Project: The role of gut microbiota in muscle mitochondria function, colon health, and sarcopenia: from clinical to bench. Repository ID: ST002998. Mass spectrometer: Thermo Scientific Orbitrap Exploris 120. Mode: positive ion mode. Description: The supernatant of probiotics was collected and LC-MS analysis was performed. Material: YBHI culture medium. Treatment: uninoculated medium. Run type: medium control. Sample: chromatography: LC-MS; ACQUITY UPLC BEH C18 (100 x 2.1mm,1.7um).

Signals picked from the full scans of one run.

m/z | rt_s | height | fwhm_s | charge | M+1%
626.3 | 216 | 3.2e6 | 5 | 1 | 31
331.2 | 216 | 2.3e6 | 2 | - | -
301.1 | 216 | 2.2e6 | 3 | - | -
610.3 | 216 | 1.9e6 | 5 | 1 | 25
456.3 | 216 | 1.7e6 | 9 | - | -
780.5 | 216 | 1.5e6 | 3 | 1 | 50
149.0 | 216 | 1.1e6 | 4 | - | -
759.4 | 216 | 1.1e6 | 3 | 1 | 39
893.1 | 216 | 1.1e6 | 5 | 1 | 20
675.3 | 216 | 1.1e6 | 4 | - | -
210.0 | 216 | 1.0e6 | 3 | - | -
357.1 | 216 | 9.3e5 | 3 | - | -
781.4 | 216 | 8.2e5 | 3 | - | -
468.3 | 216 | 8.0e5 | 5 | - | -
886.5 | 216 | 7.5e5 | 5 | 1 | 48
467.2 | 216 | 7.4e5 | 3 | - | -
516.2 | 216 | 7.3e5 | 3 | - | -
993.5 | 216 | 5.8e5 | 3 | - | -
809.9 | 216 | 5.7e5 | 3 | 1 | 51
818.9 | 216 | 5.3e5 | 3 | - | -
443.8 | 216 | 5.3e5 | 3 | - | -
807.4 | 216 | 5.0e5 | 5 | - | -
807.9 | 216 | 4.7e5 | 3 | - | -
666.3 | 216 | 4.5e5 | 4 | - | -
567.3 | 216 | 4.4e5 | 5 | - | -
796.9 | 216 | 4.3e5 | 3 | - | -
900.1 | 216 | 3.8e5 | 3 | - | -
914.4 | 216 | 3.8e5 | 5 | 1 | 48
914.9 | 216 | 3.4e5 | 3 | - | -
383.2 | 216 | 3.1e5 | 9 | - | -
699.4 | 216 | 2.4e5 | 3 | - | -
566.3 | 216 | 2.3e5 | 5 | - | -
453.2 | 216 | 2.3e5 | 5 | - | -
1002.5 | 216 | 2.3e5 | 3 | - | -
196.1 | 216 | 2.5e6 | 3 | - | -
416.2 | 216 | 2.2e6 | 5 | - | -
637.3 | 216 | 2.1e6 | 4 | - | -
588.3 | 216 | 1.5e6 | 5 | 1 | 34
311.1 | 216 | 1.5e6 | 3 | - | -
903.9 | 216 | 1.3e6 | 5 | 1 | 21
511.3 | 216 | 1.2e6 | 3 | - | -
697.3 | 216 | 9.5e5 | 3 | - | -
769.4 | 216 | 8.1e5 | 3 | 1 | 59
75.0 | 216 | 7.8e5 | 3 | - | -
659.3 | 216 | 7.5e5 | 6 | - | -
329.2 | 216 | 5.4e5 | 5 | - | -
543.3 | 216 | 5.2e5 | 3 | - | -
1150.1 | 216 | 5.0e5 | 3 | 1 | 69
705.4 | 216 | 3.8e5 | 7 | - | -
480.3 | 216 | 2.6e5 | 4 | - | -
1139.6 | 216 | 2.6e5 | 5 | - | -
799.9 | 216 | 2.5e5 | 4 | - | -
213.1 | 217 | 3.8e6 | 6 | - | -
327.1 | 217 | 3.8e6 | 3 | - | -
362.2 | 217 | 2.0e6 | 4 | - | -
220.1 | 217 | 1.8e6 | 3 | - | -
438.2 | 217 | 1.5e6 | 3 | - | -
903.4 | 217 | 1.2e6 | 5 | 1 | 77
536.2 | 217 | 1.1e6 | 3 | - | -
365.1 | 217 | 1.0e6 | 3 | - | -
696.3 | 217 | 1.0e6 | 3 | - | -
249.1 | 217 | 1.0e6 | 3 | - | -
252.1 | 217 | 9.9e5 | 3 | - | -
1084.5 | 217 | 8.8e5 | 5 | 1 | 68
325.1 | 217 | 8.7e5 | 3 | - | -
892.9 | 217 | 8.3e5 | 5 | 1 | 52
892.4 | 217 | 7.7e5 | 5 | 1 | 65
892.8 | 217 | 7.6e5 | 5 | 1 | 57
700.3 | 217 | 6.8e5 | 5 | - | -
242.1 | 217 | 5.8e5 | 2 | - | -
1150.6 | 217 | 5.6e5 | 5 | - | -
1096.0 | 217 | 5.4e5 | 6 | - | -
433.2 | 217 | 5.0e5 | 7 | - | -
414.3 | 217 | 4.4e5 | 3 | - | -
83.8 | 217 | 4.3e5 | 3 | - | -
793.4 | 217 | 4.1e5 | 3 | - | -
1095.5 | 217 | 3.7e5 | 6 | 1 | 108
309.1 | 217 | 3.4e5 | 5 | - | -
740.9 | 217 | 3.3e5 | 3 | - | -
992.0 | 217 | 3.2e5 | 3 | - | -
1128.1 | 217 | 3.2e5 | 6 | - | -
171.1 | 217 | 3.1e5 | 5 | - | -
454.2 | 217 | 3.0e5 | 4 | - | -
737.3 | 217 | 2.8e5 | 6 | - | -
509.2 | 217 | 2.5e5 | 8 | - | -
451.2 | 218 | 3.3e6 | 3 | 1 | 23
429.2 | 218 | 3.1e6 | 3 | - | -
678.3 | 218 | 3.1e6 | 5 | - | -
358.2 | 218 | 2.5e6 | 4 | - | -
310.2 | 218 | 1.5e6 | 3 | - | -
674.3 | 218 | 1.5e6 | 4 | - | -
547.3 | 218 | 1.5e6 | 3 | - | -
496.8 | 218 | 1.2e6 | 3 | - | -
885.8 | 218 | 1.1e6 | 4 | - | -
723.7 | 218 | 1.1e6 | 4 | - | -
370.2 | 218 | 1.1e6 | 5 | - | -
724.0 | 218 | 1.0e6 | 3 | - | -
723.3 | 218 | 1.0e6 | 5 | - | -
1085.0 | 218 | 8.7e5 | 4 | 1 | 47
804.4 | 218 | 8.5e5 | 5 | - | -
